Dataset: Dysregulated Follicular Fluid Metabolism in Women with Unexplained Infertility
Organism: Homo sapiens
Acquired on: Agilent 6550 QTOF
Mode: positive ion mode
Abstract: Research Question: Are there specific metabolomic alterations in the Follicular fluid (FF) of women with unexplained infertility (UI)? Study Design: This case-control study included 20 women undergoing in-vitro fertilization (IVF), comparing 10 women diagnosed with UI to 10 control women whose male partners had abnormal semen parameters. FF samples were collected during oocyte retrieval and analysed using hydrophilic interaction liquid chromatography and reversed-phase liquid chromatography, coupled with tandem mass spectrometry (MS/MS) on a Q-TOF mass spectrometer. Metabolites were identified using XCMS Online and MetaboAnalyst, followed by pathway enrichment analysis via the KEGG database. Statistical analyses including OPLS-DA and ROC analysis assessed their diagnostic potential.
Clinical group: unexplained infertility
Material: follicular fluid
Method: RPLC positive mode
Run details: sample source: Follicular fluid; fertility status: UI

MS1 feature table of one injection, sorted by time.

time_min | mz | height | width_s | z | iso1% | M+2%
5.01 | 333.202 | 2.7e3 | 28 | - | - | -
5.01 | 143.051 | 2.5e3 | 20 | - | - | -
5.01 | 249.149 | 2.3e3 | 20 | - | - | -
5.01 | 279.156 | 1.8e3 | 36 | - | - | -
5.01 | 372.236 | 1.7e3 | 24 | - | - | -
5.01 | 288.214 | 1.5e3 | 28 | - | - | -
5.01 | 355.202 | 1.2e3 | 16 | - | - | -
5.06 | 128.106 | 9.8e3 | 22 | - | - | -
5.06 | 287.145 | 6.9e3 | 22 | 1 | 19 | -
5.06 | 139.074 | 6.0e3 | 52 | - | - | -
5.06 | 244.190 | 5.6e3 | 29 | - | - | -
5.06 | 393.221 | 4.8e3 | 22 | - | - | -
5.06 | 392.262 | 3.1e3 | 41 | - | - | -
5.06 | 390.246 | 3.1e3 | 35 | - | - | -
5.06 | 344.241 | 3.1e3 | 20 | - | - | -
5.06 | 331.225 | 3.0e3 | 36 | - | - | -
5.06 | 296.185 | 3.0e3 | 33 | - | - | -
5.06 | 257.135 | 2.6e3 | 33 | - | - | -
5.06 | 233.116 | 2.5e3 | 67 | - | - | -
5.06 | 131.069 | 2.5e3 | 72 | - | - | -
5.06 | 181.083 | 2.0e3 | 86 | - | - | -
5.06 | 178.088 | 1.8e3 | 32 | - | - | -
5.06 | 175.075 | 1.8e3 | 60 | - | - | -
5.06 | 153.054 | 1.8e3 | 68 | - | - | -
5.06 | 376.266 | 1.3e3 | 56 | - | - | -
5.06 | 351.176 | 1.1e3 | 41 | - | - | -
5.14 | 209.116 | 8.1e3 | 70 | - | - | -
5.14 | 137.095 | 7.5e3 | 51 | - | - | -
5.14 | 155.105 | 5.4e3 | 48 | - | - | -
5.14 | 161.095 | 3.7e3 | 71 | - | - | -
5.14 | 330.190 | 3.7e3 | 20 | - | - | -
5.14 | 360.222 | 3.1e3 | 28 | - | - | -
5.14 | 211.131 | 3.0e3 | 47 | - | - | -
5.14 | 293.173 | 2.6e3 | 43 | - | - | -
5.14 | 269.174 | 2.6e3 | 54 | - | - | -
5.14 | 374.217 | 2.5e3 | 28 | - | - | -
5.14 | 277.141 | 2.3e3 | 16 | - | - | -
5.14 | 219.102 | 2.2e3 | 28 | - | - | -
5.14 | 349.235 | 2.0e3 | 22 | - | - | -
5.14 | 225.110 | 1.9e3 | 45 | - | - | -
5.14 | 136.059 | 1.8e3 | 39 | - | - | -
5.14 | 325.198 | 1.8e3 | 22 | - | - | -
5.14 | 299.186 | 1.6e3 | 59 | - | - | -
5.14 | 101.095 | 1.4e3 | 65 | - | - | -
5.14 | 157.083 | 1.3e3 | 119 | - | - | -
5.14 | 228.103 | 1.1e3 | 38 | - | - | -
5.14 | 346.255 | 1.1e3 | 24 | - | - | -
5.14 | 323.182 | 1.1e3 | 49 | - | - | -
5.14 | 222.151 | 1.0e3 | 36 | - | - | -
5.20 | 226.179 | 6.5e3 | 27 | - | - | -
5.20 | 317.120 | 6.4e3 | 16 | - | - | -
5.20 | 242.174 | 5.1e3 | 16 | - | - | -
5.20 | 258.169 | 4.6e3 | 36 | - | - | -
5.20 | 166.087 | 4.5e3 | 36 | - | - | -
5.20 | 314.218 | 4.4e3 | 29 | - | - | -
5.20 | 191.105 | 4.3e3 | 66 | - | - | -
5.20 | 385.206 | 3.6e3 | 16 | - | - | -
5.20 | 207.136 | 2.9e3 | 86 | - | - | -
5.20 | 198.184 | 2.8e3 | 27 | - | - | -
5.20 | 293.136 | 2.4e3 | 24 | - | - | -
5.20 | 133.065 | 2.2e3 | 58 | - | - | -
5.20 | 249.147 | 2.2e3 | 42 | - | - | -
5.20 | 365.192 | 2.2e3 | 29 | - | - | -
5.20 | 315.228 | 2.0e3 | 60 | - | - | -
5.20 | 226.144 | 2.0e3 | 27 | - | - | -
5.20 | 171.139 | 1.7e3 | 48 | - | - | -
5.20 | 120.087 | 1.5e3 | 16 | - | - | -
5.20 | 171.101 | 1.5e3 | 32 | - | - | -
5.20 | 304.246 | 1.4e3 | 25 | - | - | -
5.20 | 386.248 | 1.3e3 | 20 | - | - | -
5.20 | 208.169 | 1.2e3 | 16 | - | - | -
5.28 | 167.106 | 1.3e4 | 27 | 1 | 16 | -
5.28 | 183.080 | 1.3e4 | 27 | 1 | 14 | -
5.28 | 333.151 | 1.2e4 | 23 | - | - | -
5.28 | 304.210 | 1.1e4 | 12 | - | - | -
5.28 | 203.051 | 1.0e4 | 23 | - | - | -
5.28 | 281.194 | 8.4e3 | 16 | 1 | 21 | -
5.28 | 109.065 | 8.0e3 | 82 | - | - | -
5.28 | 130.065 | 7.2e3 | 43 | - | - | -
5.28 | 205.121 | 7.0e3 | 43 | - | - | -
5.28 | 259.165 | 6.8e3 | 16 | - | - | -
5.28 | 330.225 | 5.1e3 | 23 | - | - | -
5.28 | 172.169 | 4.7e3 | 39 | - | - | -
5.28 | 103.075 | 3.1e3 | 59 | - | - | -
5.28 | 212.127 | 2.5e3 | 21 | - | - | -
5.28 | 231.135 | 2.5e3 | 23 | - | - | -
5.28 | 184.168 | 1.9e3 | 32 | - | - | -
5.28 | 266.212 | 1.8e3 | 16 | - | - | -
5.28 | 169.158 | 1.7e3 | 24 | - | - | -
5.28 | 243.101 | 1.1e3 | 23 | - | - | -
5.33 | 178.122 | 1.3e4 | 59 | - | - | -
5.33 | 183.137 | 1.2e4 | 27 | - | - | -
5.33 | 108.081 | 1.1e4 | 55 | - | - | -
5.33 | 372.257 | 1.0e4 | 10 | - | - | -
5.33 | 533.304 | 8.7e3 | 14 | - | - | -
5.33 | 127.075 | 6.9e3 | 19 | - | - | -
5.33 | 149.059 | 6.4e3 | 39 | - | - | -
5.33 | 342.247 | 3.9e3 | 16 | - | - | -
5.33 | 169.122 | 3.9e3 | 22 | - | - | -
5.33 | 137.060 | 3.1e3 | 63 | - | - | -
